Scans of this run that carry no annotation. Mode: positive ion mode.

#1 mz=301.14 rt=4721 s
Product m/z, intensity
147.836, 0.010
149.195, 0.014
240.232, 0.054
245.078, 0.024
276.817, 0.016
277.826, 0.022
282.315, 0.082
283.320, 0.019
301.140, 1.000

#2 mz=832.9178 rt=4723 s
Product m/z, intensity
184.073, 1.000
300.325, 0.515
338.377, 0.341
744.831, 0.053
832.917, 0.276

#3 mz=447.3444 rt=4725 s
Product m/z, intensity
85.090, 0.231
99.073, 0.193
141.087, 0.834
148.987, 0.080
289.106, 1.000
307.157, 0.313

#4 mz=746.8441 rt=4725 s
Product m/z, intensity
746.497, 0.006
746.559, 0.006
746.614, 0.006
746.845, 1.000
747.112, 0.006
747.174, 0.005

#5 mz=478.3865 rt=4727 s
Product m/z, intensity
102.127, 0.263
103.130, 0.064
167.993, 0.253
245.888, 0.067
263.901, 0.066
304.903, 0.224
322.913, 0.233
360.837, 0.268
370.953, 0.041
419.851, 1.000

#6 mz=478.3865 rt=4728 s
Product m/z, intensity
168.066, 0.175
177.063, 0.077
242.833, 0.050
279.301, 0.068
282.324, 0.066
311.341, 0.055
337.381, 0.120
347.104, 0.053
391.395, 0.088
405.199, 0.060
418.798, 0.130
419.514, 0.196
420.333, 0.080
421.139, 0.165
431.776, 0.068
433.356, 0.069
460.342, 1.000
461.374, 0.572

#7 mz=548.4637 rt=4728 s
Product m/z, intensity
97.999, 0.092
98.001, 0.091
128.920, 0.099
190.863, 0.144
226.047, 0.116
264.269, 0.139
310.766, 0.108
331.750, 0.104
453.341, 0.129
462.498, 0.115
490.330, 1.000

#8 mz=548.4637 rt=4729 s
Product m/z, intensity
179.059, 0.127
257.214, 0.071
264.274, 0.107
306.157, 0.151
308.264, 0.071
460.682, 0.081
461.555, 0.060
462.524, 0.074
485.196, 0.057
490.361, 1.000
491.478, 0.130
492.790, 0.085
494.346, 0.071
513.656, 0.067
518.602, 0.091
530.227, 0.338
531.332, 0.550
532.169, 0.164

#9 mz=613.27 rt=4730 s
Product m/z, intensity
239.221, 0.562
264.328, 0.045
271.153, 0.044
339.960, 0.178
355.171, 0.059
357.237, 0.088
358.379, 0.061
359.187, 0.058
553.226, 0.069
554.351, 0.049
555.487, 0.058
595.585, 0.538
596.271, 1.000

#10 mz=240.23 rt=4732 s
Product m/z, intensity
100.097, 0.967
134.134, 0.087
141.172, 0.402
143.183, 0.065
152.019, 0.083
154.178, 0.206
164.145, 0.276
180.125, 0.737
181.029, 1.000
181.986, 0.807
194.208, 0.621
205.203, 0.109
206.264, 0.319
207.254, 0.315
208.231, 0.144
212.157, 0.082
222.259, 0.601
223.285, 0.865

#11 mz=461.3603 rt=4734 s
Product m/z, intensity
85.097, 0.406
99.133, 0.479
141.117, 0.836
148.997, 0.102
155.142, 0.614
167.039, 0.041
289.047, 1.000
303.111, 0.866
307.150, 0.406
321.174, 0.360
443.376, 0.099

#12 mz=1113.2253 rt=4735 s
Product m/z, intensity
225.256, 0.071
267.217, 0.081
605.652, 0.059
608.550, 0.041
861.809, 0.041
926.083, 0.048
950.210, 0.046
1029.333, 0.040
1055.315, 0.083
1061.009, 0.042
1078.233, 0.137
1094.621, 0.124
1095.452, 0.651
1096.334, 1.000

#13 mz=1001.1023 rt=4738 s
Product m/z, intensity
631.583, 0.041
712.786, 0.041
966.012, 0.068
983.112, 0.209
984.157, 1.000
985.019, 0.141

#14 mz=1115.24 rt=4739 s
Product m/z, intensity
781.530, 0.045
1011.371, 0.058
1022.067, 0.041
1052.296, 0.081
1080.257, 0.144
1096.990, 0.189
1098.297, 1.000

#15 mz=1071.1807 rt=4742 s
Product m/z, intensity
1053.053, 0.180
1054.174, 1.000

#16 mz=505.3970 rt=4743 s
Product m/z, intensity
166.917, 0.096
193.175, 0.131
235.121, 0.175
281.343, 0.135
282.972, 0.079
341.401, 0.082
413.353, 0.073
422.390, 0.084
430.265, 0.081
431.328, 0.205
445.385, 0.272
449.273, 0.203
461.441, 0.126
464.533, 0.081
487.285, 1.000
488.269, 0.355
489.154, 0.120
496.927, 0.291

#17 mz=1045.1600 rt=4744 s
Product m/z, intensity
268.327, 0.099
309.060, 0.126
418.464, 0.168
505.597, 0.102
659.677, 0.135
688.812, 0.108
736.978, 0.125
747.094, 0.096
752.075, 0.106
765.212, 0.092
767.053, 0.103
896.110, 0.134
941.616, 0.092
955.614, 0.135
999.391, 0.205
1010.061, 0.129
1027.368, 0.740
1028.257, 1.000

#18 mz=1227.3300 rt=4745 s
Product m/z, intensity
493.763, 0.046
576.517, 0.055
601.607, 0.058
846.727, 0.054
918.769, 0.088
1029.217, 0.080
1085.972, 0.045
1101.221, 0.052
1136.298, 0.061
1171.556, 0.045
1172.958, 0.062
1174.271, 0.071
1191.466, 0.117
1192.564, 0.237
1209.489, 0.671
1210.426, 0.969
1225.380, 0.113
1227.331, 1.000

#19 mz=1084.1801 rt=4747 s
Product m/z, intensity
527.433, 0.043
759.899, 0.043
784.940, 0.054
971.063, 0.075
986.236, 0.075
1024.413, 0.050
1027.759, 0.055
1048.360, 0.100
1049.290, 0.339
1050.274, 0.068
1065.200, 0.044
1066.353, 0.454
1067.296, 1.000

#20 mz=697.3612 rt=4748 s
Product m/z, intensity
305.324, 0.307
323.322, 1.000
340.068, 0.332
552.828, 0.053
580.820, 0.143
677.943, 0.042
678.834, 0.082
680.248, 0.955
680.991, 0.042

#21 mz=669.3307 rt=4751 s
Product m/z, intensity
295.248, 0.844
311.345, 0.049
339.988, 0.303
550.899, 0.051
552.738, 0.303
609.343, 0.046
650.725, 0.063
652.195, 1.000

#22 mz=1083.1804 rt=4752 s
Product m/z, intensity
97.102, 0.053
109.100, 0.069
111.117, 0.066
171.149, 0.060
254.317, 0.047
274.826, 0.055
366.297, 0.050
373.871, 0.049
554.839, 0.061
576.106, 0.052
663.862, 0.055
686.824, 0.056
1083.184, 1.000

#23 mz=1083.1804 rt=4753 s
Product m/z, intensity
655.947, 0.052
826.701, 0.068
842.902, 0.050
995.968, 0.072
1009.239, 0.050
1041.175, 0.136
1047.360, 0.077
1048.346, 0.387
1065.437, 0.616
1066.379, 1.000

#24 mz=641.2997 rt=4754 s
Product m/z, intensity
249.307, 0.042
267.241, 0.479
339.910, 0.236
524.719, 0.086
583.434, 0.048
622.647, 0.049
624.161, 1.000

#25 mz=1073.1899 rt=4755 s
Product m/z, intensity
267.166, 0.040
931.074, 0.062
954.901, 0.044
1033.453, 0.044
1034.419, 0.054
1038.474, 0.049
1041.461, 0.042
1053.862, 0.050
1055.596, 0.469
1056.228, 1.000

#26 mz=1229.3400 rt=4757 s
Product m/z, intensity
1103.039, 0.042
1111.628, 0.045
1169.490, 0.058
1174.396, 0.050
1176.439, 0.091
1193.383, 0.063
1194.623, 0.051
1211.381, 1.000
1212.539, 0.306
1227.671, 0.075
1229.340, 0.809

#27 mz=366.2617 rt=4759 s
Product m/z, intensity
197.114, 0.051
284.278, 0.053
293.257, 0.043
305.145, 0.126
306.305, 0.173
307.255, 0.042
308.182, 0.090
309.056, 1.000
324.338, 0.056
330.348, 0.042
338.282, 0.058
340.104, 0.383
348.324, 0.324
349.431, 0.362

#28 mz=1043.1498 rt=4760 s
Product m/z, intensity
356.399, 0.055
687.580, 0.043
910.926, 0.043
997.301, 0.063
1008.549, 0.079
1009.447, 0.047
1010.259, 0.055
1025.420, 0.635
1026.264, 1.000

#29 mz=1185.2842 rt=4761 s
Product m/z, intensity
1169.417, 1.000

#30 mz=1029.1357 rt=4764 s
Product m/z, intensity
1011.504, 0.214
1012.264, 1.000

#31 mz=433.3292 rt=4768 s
Product m/z, intensity
127.132, 0.795
149.128, 0.183
275.123, 1.000
288.184, 0.058
289.168, 0.879
293.152, 0.356
307.226, 0.300
320.964, 0.148
322.993, 0.110
415.352, 0.133
416.297, 0.112

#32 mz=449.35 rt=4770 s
Product m/z, intensity
85.079, 0.469
100.121, 0.187
141.104, 1.000
142.121, 0.709
149.131, 0.062
289.171, 0.496
290.154, 0.889
291.212, 0.829
307.231, 0.078
308.312, 0.290
309.226, 0.386
389.234, 0.049
391.304, 0.081
407.188, 0.064
431.391, 0.203
432.250, 0.106
433.367, 0.051
449.346, 0.119

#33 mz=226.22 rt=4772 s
Product m/z, intensity
126.120, 0.069
141.147, 0.203
152.169, 0.214
155.155, 0.122
164.196, 0.198
166.052, 0.429
167.129, 0.206
180.157, 0.784
181.197, 0.089
184.182, 0.094
185.015, 0.297
190.108, 0.063
193.179, 0.214
194.190, 0.076
208.205, 1.000
209.174, 0.552

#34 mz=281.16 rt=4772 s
Product m/z, intensity
102.883, 0.153
149.023, 0.626
150.026, 1.000
151.028, 0.945
241.987, 0.261
250.986, 0.130
264.240, 0.243
281.161, 0.204

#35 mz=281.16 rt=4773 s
Product m/z, intensity
149.087, 0.092
150.089, 0.104
151.015, 0.127
205.105, 0.199
206.062, 0.400
207.089, 1.000
263.162, 0.164
264.270, 0.041

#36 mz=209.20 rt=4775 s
Product m/z, intensity
139.186, 0.118
149.031, 1.000
167.017, 0.434
191.030, 0.736

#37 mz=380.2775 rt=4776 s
Product m/z, intensity
167.195, 0.074
224.210, 0.076
229.256, 0.065
260.258, 0.125
268.305, 0.089
270.331, 0.055
280.352, 0.101
289.185, 0.107
295.977, 0.080
320.326, 0.392
321.295, 0.178
324.341, 0.151
336.407, 0.075
344.203, 0.074
345.277, 0.053
352.100, 0.066
362.222, 1.000
363.284, 0.309

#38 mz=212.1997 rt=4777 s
Product m/z, intensity
58.074, 0.270
114.083, 0.054
123.128, 0.109
126.149, 0.326
127.156, 0.159
136.058, 0.137
139.108, 0.042
141.131, 1.000
150.049, 0.204
152.128, 0.869
166.152, 0.436
171.127, 0.258
176.202, 0.077
179.033, 0.201
194.184, 0.711
195.202, 0.405

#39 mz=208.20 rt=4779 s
Product m/z, intensity
100.112, 1.000
182.190, 0.702
206.189, 0.468

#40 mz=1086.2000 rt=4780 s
Product m/z, intensity
511.379, 0.057
706.714, 0.091
769.855, 0.053
786.824, 0.066
835.883, 0.056
848.048, 0.096
854.971, 0.066
880.052, 0.073
906.430, 0.063
974.245, 0.057
988.716, 0.062
1041.274, 0.112
1042.246, 0.097
1049.895, 0.119
1051.259, 0.182
1056.385, 0.063
1068.236, 0.550
1069.261, 1.000

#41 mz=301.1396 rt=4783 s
Product m/z, intensity
114.928, 0.006
240.231, 0.034
245.078, 0.012
276.816, 0.008
277.828, 0.009
282.314, 0.021
301.140, 1.000

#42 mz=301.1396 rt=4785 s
Product m/z, intensity
189.205, 0.049
195.181, 0.066
201.069, 0.105
214.007, 0.042
215.270, 0.063
227.230, 0.049
229.240, 0.054
240.297, 1.000
240.964, 0.251
242.305, 0.152
243.217, 0.081
245.071, 0.045
255.244, 0.080
283.282, 0.718
284.214, 0.067
285.172, 0.130

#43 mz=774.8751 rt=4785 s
Product m/z, intensity
774.446, 0.005
774.511, 0.006
774.576, 0.006
774.636, 0.006
774.876, 1.000
775.095, 0.006
775.161, 0.007
775.228, 0.007
775.292, 0.006
775.360, 0.005

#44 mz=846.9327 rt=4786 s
Product m/z, intensity
184.073, 0.111
338.376, 0.084
356.388, 1.000
534.595, 0.070
590.657, 0.119
828.923, 0.062
846.932, 0.380

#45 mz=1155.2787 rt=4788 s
Product m/z, intensity
313.354, 0.130
328.700, 0.518
332.281, 0.180
567.228, 0.164
805.166, 0.152
815.369, 0.139
842.817, 0.167
871.226, 0.171
875.198, 0.143
932.905, 0.131
985.672, 0.343
1013.289, 0.129
1077.126, 0.269
1107.260, 0.237
1120.545, 0.327
1122.464, 0.167
1137.452, 1.000
1138.355, 0.679

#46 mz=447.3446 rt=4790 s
Product m/z, intensity
85.109, 0.308
99.108, 0.208
141.099, 0.849
149.004, 0.062
289.098, 1.000
307.195, 0.329

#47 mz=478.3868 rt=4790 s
Product m/z, intensity
102.127, 0.144
103.131, 0.043
167.993, 0.212
263.901, 0.092
304.903, 0.217
322.912, 0.235
360.838, 0.329
419.851, 1.000

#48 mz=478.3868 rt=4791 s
Product m/z, intensity
138.042, 0.066
152.165, 0.075
167.947, 0.098
210.127, 0.070
305.215, 0.175
309.242, 0.104
321.365, 0.140
391.236, 0.129
401.228, 0.070
418.954, 0.399
420.099, 0.601
421.329, 0.200
436.743, 0.062
443.458, 0.357
446.321, 0.142
460.320, 1.000
461.404, 0.756
470.093, 0.066

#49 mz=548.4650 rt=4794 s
Product m/z, intensity
179.061, 0.179
296.995, 0.088
298.131, 0.084
306.059, 0.365
310.237, 0.096
312.262, 0.083
348.386, 0.142
435.358, 0.092
475.476, 0.245
488.248, 0.101
489.363, 0.102
490.346, 1.000
491.433, 0.143
502.583, 0.190
513.447, 0.110
530.445, 0.650
531.523, 0.669
540.115, 0.089

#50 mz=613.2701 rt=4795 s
Product m/z, intensity
239.241, 0.354
339.974, 0.133
594.616, 0.043
596.182, 1.000

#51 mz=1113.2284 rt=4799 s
Product m/z, intensity
605.632, 0.051
650.812, 0.042
1095.069, 0.212
1096.135, 1.000

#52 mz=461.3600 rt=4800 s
Product m/z, intensity
83.058, 0.066
85.087, 0.382
99.080, 0.502
113.130, 0.053
141.119, 0.775
149.008, 0.085
155.116, 0.698
289.078, 1.000
303.137, 0.743
307.255, 0.459
321.210, 0.295
443.345, 0.068

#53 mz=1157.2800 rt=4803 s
Product m/z, intensity
579.280, 0.083
596.887, 0.190
623.803, 0.317
777.142, 0.161
794.960, 0.390
820.903, 0.104
835.529, 0.197
869.759, 0.112
920.916, 0.095
967.249, 0.327
1066.542, 0.182
1067.229, 0.150
1070.149, 0.205
1101.372, 0.339
1102.503, 0.181
1106.638, 0.230
1139.397, 1.000
1140.227, 0.882

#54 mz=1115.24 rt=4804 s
Product m/z, intensity
604.782, 0.063
616.796, 0.049
623.077, 0.093
638.883, 0.041
905.009, 0.048
915.797, 0.069
979.776, 0.054
1031.535, 0.050
1075.335, 0.063
1079.189, 0.050
1083.385, 0.077
1088.308, 0.043
1096.500, 0.087
1097.565, 0.554
1098.412, 1.000

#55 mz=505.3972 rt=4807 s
Product m/z, intensity
151.095, 0.164
262.925, 0.242
278.240, 0.141
281.169, 0.202
295.271, 0.344
319.355, 0.146
347.082, 0.160
382.326, 0.161
417.420, 0.166
431.294, 0.294
445.384, 0.245
446.256, 0.481
447.422, 0.291
454.515, 0.230
487.451, 0.955
488.533, 0.727
496.952, 1.000
497.601, 0.366

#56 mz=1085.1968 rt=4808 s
Product m/z, intensity
446.837, 0.055
533.692, 0.041
831.664, 0.084
869.034, 0.085
971.380, 0.041
985.248, 0.049
997.138, 0.050
1049.875, 0.050
1067.343, 0.365
1068.292, 1.000

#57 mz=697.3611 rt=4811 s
Product m/z, intensity
311.310, 0.072
323.333, 0.947
340.042, 0.328
464.326, 0.042
552.753, 0.091
580.733, 0.247
637.599, 0.071
639.569, 0.053
678.968, 0.182
680.311, 1.000
688.068, 0.043

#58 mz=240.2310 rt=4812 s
Product m/z, intensity
100.100, 0.726
136.159, 0.361
150.198, 0.109
152.180, 0.105
169.201, 0.630
178.874, 0.084
180.176, 0.628
182.148, 0.892
194.236, 0.460
198.025, 0.162
199.071, 0.068
199.801, 0.109
204.222, 0.141
207.110, 0.304
208.196, 0.112
222.204, 1.000
223.113, 0.507
223.761, 0.096

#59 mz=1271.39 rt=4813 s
Product m/z, intensity
634.605, 0.046
866.032, 0.063
873.266, 0.045
989.019, 0.049
1019.537, 0.045
1068.501, 0.060
1131.863, 0.056
1211.040, 0.049
1212.232, 0.056
1216.239, 0.088
1218.704, 0.101
1222.423, 0.049
1230.313, 0.079
1235.798, 0.128
1236.615, 0.101
1253.655, 1.000
1254.630, 0.595
1269.524, 0.057

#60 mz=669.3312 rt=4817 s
Product m/z, intensity
295.251, 0.651
340.105, 0.280
552.624, 0.220
650.721, 0.078
652.137, 1.000

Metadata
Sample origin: Homo sapiens
Acquired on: LTQ Orbitrap Velos
Study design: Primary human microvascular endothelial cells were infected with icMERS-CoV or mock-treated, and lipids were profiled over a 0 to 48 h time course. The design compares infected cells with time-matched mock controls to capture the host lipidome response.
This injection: material: primary human microvascular endothelial cells; extract: MPLEx chloroform phase (lipids); treatment: mock infection; method: lipidomics, positive mode, HSS T3 column, LTQ Orbitrap Velos; time: 12 h
Study: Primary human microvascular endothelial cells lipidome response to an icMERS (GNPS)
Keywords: omics, lipidomics, MERS-CoV
